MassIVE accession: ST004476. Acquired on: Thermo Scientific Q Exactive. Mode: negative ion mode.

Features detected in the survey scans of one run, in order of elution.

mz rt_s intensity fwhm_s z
116.929 225 4.1e5 43 -
145.049 225 2.0e5 33 -
192.049 226 4.6e5 7 1
163.076 226 1.9e5 9 -
105.046 226 3.5e5 48 -
145.077 226 1.9e5 37 -
141.020 227 1.4e5 71 -
510.253 227 1.8e5 8 1
554.316 228 1.4e5 7 -
200.075 228 1.3e5 8 -
149.061 228 2.5e5 7 1
157.996 229 1.5e5 8 -
381.192 229 2.5e5 7 1
115.007 229 2.3e5 53 -
146.025 230 5.4e5 27 -
496.274 230 2.2e5 12 -
223.997 230 3.1e5 17 1
528.263 230 1.2e5 15 1
172.040 230 1.5e5 17 -
135.045 231 7.2e5 30 -
555.273 231 6.7e5 9 1
498.289 231 5.0e5 8 1
349.086 233 3.2e5 9 -
208.044 233 1.7e5 9 -
158.126 233 1.5e5 4 -
115.007 234 2.2e5 25 -
507.272 234 2.9e5 7 1
136.040 234 1.3e5 12 -
80.965 235 2.0e5 103 -
129.092 235 8.3e5 9 1
148.040 237 8.1e5 31 -
177.040 239 3.9e5 15 -
241.030 240 1.6e5 10 -
187.134 240 1.3e5 5 -
467.156 241 2.0e5 8 1
265.075 241 9.3e5 10 1
147.066 241 1.7e5 13 -
267.090 241 3.7e5 13 -
215.015 242 1.7e5 17 -
494.256 243 1.2e5 5 1
470.211 243 1.8e5 4 1
71.013 244 6.8e5 19 1
333.111 244 2.1e5 6 1
192.067 244 1.8e5 7 -
297.134 244 1.3e5 5 -
357.156 244 1.2e5 6 1
106.041 250 5.9e5 4 1
121.041 250 3.4e5 13 -
181.062 251 4.2e5 13 -
123.902 256 1.3e5 3 -
105.989 271 1.7e5 174 -
332.059 272 1.3e5 29 -
156.043 333 4.5e5 150 -
678.331 341 1.2e5 3 -
106.041 342 5.8e5 2 -
106.041 359 9.0e5 1 -
731.999 360 1.9e5 9 -
106.041 368 8.3e5 1 -
83.025 368 4.2e5 2 -
106.041 378 7.3e5 1 -
204.043 381 7.4e5 69 -
206.040 381 2.7e5 50 -
150.056 382 5.2e5 70 -
926.343 382 1.2e5 25 -
499.324 383 1.3e5 7 -
106.041 384 5.2e5 2 -
226.012 385 1.6e5 65 -
169.070 385 2.8e5 66 -
729.335 386 1.3e5 5 -
70.965 387 1.2e5 4 -
166.051 388 2.7e5 68 -
837.507 392 1.5e5 6 -
158.040 392 1.4e5 110 -
106.041 396 6.2e5 3 -
83.025 396 2.9e5 3 -
728.005 396 1.2e5 8 -
839.502 398 1.2e5 23 -
944.677 399 1.3e5 17 -
661.994 400 1.2e5 6 -
589.992 401 1.2e5 26 -
694.333 401 1.3e5 17 -
604.331 403 1.5e5 10 -
875.336 403 1.2e5 4 -
891.007 403 1.2e5 7 2
106.041 405 5.1e5 2 -
499.324 405 1.3e5 15 -
943.512 405 1.5e5 10 -
704.498 406 1.3e5 11 -
695.664 406 1.5e5 3 -
83.025 406 2.8e5 5 -
555.322 406 1.3e5 12 -
424.991 406 1.2e5 22 -
293.176 409 1.7e5 17 -
944.510 410 1.5e5 15 -
768.667 410 1.2e5 11 -
661.994 410 1.3e5 10 -
819.672 411 1.5e5 15 -
798.676 411 1.2e5 9 -
916.512 412 1.3e5 12 -
787.665 412 1.3e5 13 -
903.760 412 1.3e5 10 -
836.507 412 1.3e5 7 -
622.664 413 1.4e5 19 -
918.508 413 1.4e5 3 -
942.513 413 1.2e5 13 -
945.509 414 1.5e5 14 -
818.341 414 1.3e5 4 -
122.976 414 2.3e5 56 -
837.673 414 1.2e5 30 -
497.992 414 1.2e5 5 -
837.506 415 1.8e5 18 -
294.619 417 1.2e5 4 -
287.612 418 3.1e5 5 2
265.075 418 1.7e5 8 -
243.027 418 1.4e5 9 -
983.341 418 1.3e5 3 -
836.342 418 1.2e5 14 -
625.327 418 1.3e5 15 -
241.030 418 2.9e5 11 -
189.004 418 2.3e5 5 -
270.618 419 1.8e5 3 -
243.046 419 1.4e5 10 -
558.333 419 7.7e5 4 -
554.346 419 3.3e5 3 1
558.314 419 2.9e5 4 -
410.201 419 2.2e5 3 -
602.346 419 2.1e5 3 -
208.986 419 1.9e5 68 -
509.123 419 1.6e5 4 -
339.145 419 1.5e5 4 -
534.324 419 1.2e5 7 -
336.159 419 1.2e5 3 -
295.609 419 5.1e5 4 2
604.296 419 2.0e5 4 1
643.289 419 1.9e5 4 -
476.278 419 1.7e5 4 -
297.614 419 1.4e5 4 -
528.286 419 1.3e5 3 -
192.067 420 5.1e5 4 -
480.310 420 4.1e5 4 -
512.268 420 3.9e5 8 1
142.998 420 2.5e5 64 -
321.174 420 1.6e5 3 -
478.294 420 1.5e5 4 -
319.176 420 1.5e5 3 -
504.309 420 1.2e5 4 -
500.278 420 7.4e5 4 1
452.278 420 5.8e5 3 1
524.278 420 5.7e5 4 1
560.330 420 3.1e5 4 1
557.321 420 3.0e5 4 -
559.337 420 2.7e5 4 -
568.267 420 1.5e5 4 -
602.302 420 6.8e5 4 1
595.289 420 1.8e5 5 -
599.320 420 1.7e5 4 -
528.308 420 1.5e5 4 -
303.013 420 1.5e5 7 -
903.760 420 1.4e5 2 -
317.161 420 1.2e5 2 -
264.636 421 3.3e5 5 2
100.004 421 2.4e5 10 -
330.134 421 1.9e5 4 -
785.335 421 1.2e5 2 -
621.000 421 1.8e5 27 -
465.652 421 1.9e5 3 -
305.160 421 1.6e5 6 -
661.276 422 2.2e5 6 -
231.077 422 2.1e5 5 -
594.499 422 2.6e5 21 -
307.158 422 2.0e5 6 -
393.649 422 1.6e5 3 -
758.501 422 1.4e5 20 -
70.926 422 2.2e5 2 -
511.998 422 1.6e5 25 -
603.665 423 1.6e5 22 -
379.490 423 1.6e5 24 -
622.997 423 4.1e5 19 -
571.991 423 2.8e5 20 -
677.997 423 1.3e5 5 -
355.484 423 1.5e5 24 -
585.332 423 1.3e5 3 -
392.319 424 3.2e5 2 -
891.007 424 2.2e5 10 -
944.675 424 1.8e5 3 -
756.505 424 1.8e5 2 -
931.758 424 1.2e5 2 -
696.330 424 1.5e5 7 -
805.332 424 1.3e5 5 -
597.494 425 4.4e5 26 -
479.991 425 4.0e5 18 -
408.655 425 3.9e5 23 -
625.993 425 2.7e5 12 -
677.665 425 2.6e5 12 -
840.668 425 2.4e5 22 -
643.660 425 2.3e5 21 -
70.927 425 2.2e5 2 -
72.923 425 1.8e5 5 -
871.343 425 1.7e5 10 -
140.922 425 1.5e5 7 -
142.918 425 1.5e5 13 -
533.660 425 1.3e5 4 -
428.985 425 5.7e5 21 -
528.263 425 5.7e5 7 1
783.338 425 1.6e5 2 -
534.325 425 1.5e5 3 -
387.478 425 1.2e5 8 -
948.004 425 1.2e5 10 -
359.978 425 4.2e5 24 -
675.668 425 2.2e5 19 -
572.989 425 2.1e5 21 1
430.316 425 1.9e5 20 -
945.342 425 1.9e5 19 -
497.992 425 1.3e5 5 -
784.669 425 1.2e5 5 -
263.628 426 5.0e5 7 2
390.987 426 2.3e5 21 -
622.665 426 2.0e5 12 -
229.156 426 1.5e5 6 -
919.007 426 1.5e5 8 -
787.665 426 1.3e5 15 -
276.479 426 7.4e5 24 -
786.999 426 2.8e5 11 -
875.337 426 1.9e5 8 -
330.980 426 1.9e5 25 -
984.004 426 1.7e5 2 -
932.756 426 1.3e5 13 -
747.668 426 1.2e5 3 -
501.653 426 3.7e5 21 -
587.995 426 3.4e5 9 -
493.485 426 3.0e5 25 -
730.667 426 2.3e5 7 -
478.660 426 2.0e5 19 -
328.982 426 2.0e5 23 -
585.997 426 1.9e5 12 -
694.999 426 1.9e5 22 -
818.340 426 1.7e5 18 -
549.329 426 1.6e5 3 -
178.051 426 1.4e5 6 -
552.326 426 1.2e5 4 -
409.320 427 4.6e5 21 -
459.994 427 3.5e5 20 -
541.495 427 3.4e5 22 -
518.655 427 3.3e5 18 -
764.672 427 2.7e5 7 -
678.996 427 2.7e5 9 -
946.506 427 2.3e5 8 -
804.666 427 2.2e5 7 -
874.006 427 2.0e5 12 -
728.005 427 1.6e5 25 -
675.999 427 1.3e5 8 -
640.332 427 3.8e5 15 -
820.338 427 2.2e5 6 -
836.508 427 2.0e5 3 -
917.010 427 1.9e5 8 -
698.660 427 1.9e5 25 -
72.923 427 1.8e5 2 -
142.918 427 1.5e5 2 -
889.510 427 1.5e5 1 -
383.983 427 1.4e5 18 -
426.988 427 7.9e5 23 -
516.658 427 6.2e5 25 -
678.331 427 2.3e5 8 -
534.991 427 1.2e5 11 -
444.656 427 6.8e5 33 -
840.003 427 5.7e5 15 -
70.965 428 2.5e5 5 -
599.491 428 2.1e5 24 -
589.992 428 2.1e5 11 -
661.994 428 2.0e5 18 -
329.981 428 2.0e5 23 -
944.676 428 1.9e5 16 -
841.334 428 1.8e5 22 -
728.671 428 1.8e5 10 -
705.498 428 1.8e5 5 -
535.656 428 1.4e5 6 -
837.505 428 2.7e5 16 -
446.653 428 5.3e5 21 -
661.328 428 2.5e5 16 -
799.342 428 1.9e5 18 -
390.321 428 1.5e5 9 -
749.666 428 1.5e5 4 -
445.321 429 8.6e5 21 -
465.984 429 7.3e5 23 -
783.671 429 6.5e5 19 -
785.668 429 5.7e5 6 -
481.323 429 5.3e5 19 -
676.999 429 3.7e5 22 1
804.001 429 3.2e5 21 -
781.674 429 3.1e5 9 1
447.984 429 2.4e5 9 -
874.671 429 2.4e5 11 -
757.502 429 1.2e5 12 -
496.327 429 4.5e5 12 1
598.493 429 4.2e5 11 -
483.320 429 2.5e5 14 -
278.476 429 2.4e5 20 -
942.015 429 1.8e5 7 -
424.991 429 1.7e5 16 -
729.003 429 1.5e5 14 -
462.286 429 1.3e5 7 -
405.992 429 4.8e5 28 -
479.325 429 3.3e5 19 -
433.492 429 2.8e5 21 -
554.656 429 2.6e5 9 -
589.325 429 2.5e5 12 -
945.508 429 2.0e5 8 -
546.488 429 2.0e5 23 -
890.510 429 1.9e5 3 -
392.984 429 1.8e5 21 -
247.980 429 1.7e5 24 -
198.970 429 1.2e5 25 -
732.997 429 1.2e5 2 -
696.996 429 1.2e5 4 -
693.669 429 1.2e5 8 -
553.325 430 5.2e5 21 -
274.483 430 5.0e5 24 -
640.998 430 4.1e5 20 -
658.666 430 3.9e5 22 -
498.263 430 2.5e5 6 -
72.923 430 1.9e5 3 -
158.082 430 1.8e5 7 -
703.500 430 1.5e5 19 -
980.343 430 1.3e5 5 -
195.888 430 1.3e5 19 -
513.995 430 6.3e5 27 -
514.993 430 5.4e5 26 -
544.491 430 4.3e5 25 -
499.324 430 2.0e5 2 -
273.484 430 1.9e5 14 -
733.996 430 1.5e5 5 -
533.660 430 1.4e5 4 -
229.956 430 1.4e5 24 -
483.985 430 1.3e5 18 -
304.978 430 4.4e5 23 -
360.977 430 3.0e5 25 -
606.994 430 2.6e5 11 -
521.983 430 1.4e5 27 -
172.098 430 1.3e5 7 -
438.485 431 7.6e5 24 -
380.489 431 5.7e5 25 -
463.655 431 4.8e5 21 -
481.988 431 4.5e5 14 -
447.318 431 3.5e5 19 -
642.995 431 3.1e5 12 -
982.675 431 2.4e5 22 -
656.668 431 1.4e5 18 -
626.992 431 1.2e5 16 -
464.301 431 4.8e5 9 1
596.496 431 4.5e5 27 -
659.997 431 4.3e5 21 -
606.328 431 3.7e5 7 -
545.489 431 2.8e5 26 -
586.663 431 2.4e5 12 -
872.009 431 1.9e5 21 -
930.261 431 1.9e5 6 -
817.675 431 1.7e5 19 -
608.325 431 1.4e5 13 -
551.660 431 1.2e5 6 -
695.332 431 9.2e5 23 -
694.667 431 8.8e5 21 -
516.991 431 8.0e5 29 -
385.481 431 6.9e5 30 -
552.659 431 6.4e5 16 -
693.335 431 6.3e5 20 1
623.996 431 5.0e5 17 -
519.986 431 5.0e5 23 1
802.670 431 4.9e5 21 -
439.483 431 4.7e5 22 -
621.999 431 4.1e5 16 -
443.324 431 3.9e5 7 -
981.343 431 3.6e5 3 -
658.000 431 3.5e5 13 -
568.996 431 3.3e5 24 -
482.654 431 3.2e5 16 -
604.996 431 3.0e5 16 -
604.332 431 2.6e5 4 -
623.330 431 2.6e5 9 -
692.004 431 2.4e5 13 -
841.001 431 2.0e5 22 -
919.506 431 2.0e5 10 -
356.483 431 1.9e5 22 -
555.322 431 1.7e5 20 -
905.257 431 1.6e5 15 2
502.275 431 1.4e5 8 -
427.986 431 1.2e5 8 -
694.001 432 8.7e5 21 -
458.995 432 5.1e5 26 -
800.008 432 4.3e5 7 -
784.004 432 3.2e5 17 -
731.001 432 2.6e5 12 3
835.010 432 2.5e5 9 2
132.954 432 2.4e5 213 -
486.495 432 2.4e5 22 -
196.973 432 2.2e5 27 -
624.661 432 2.0e5 22 -
892.507 432 1.3e5 4 -
942.514 432 1.3e5 7 -
785.334 432 1.3e5 9 -
462.489 432 1.2e5 4 -
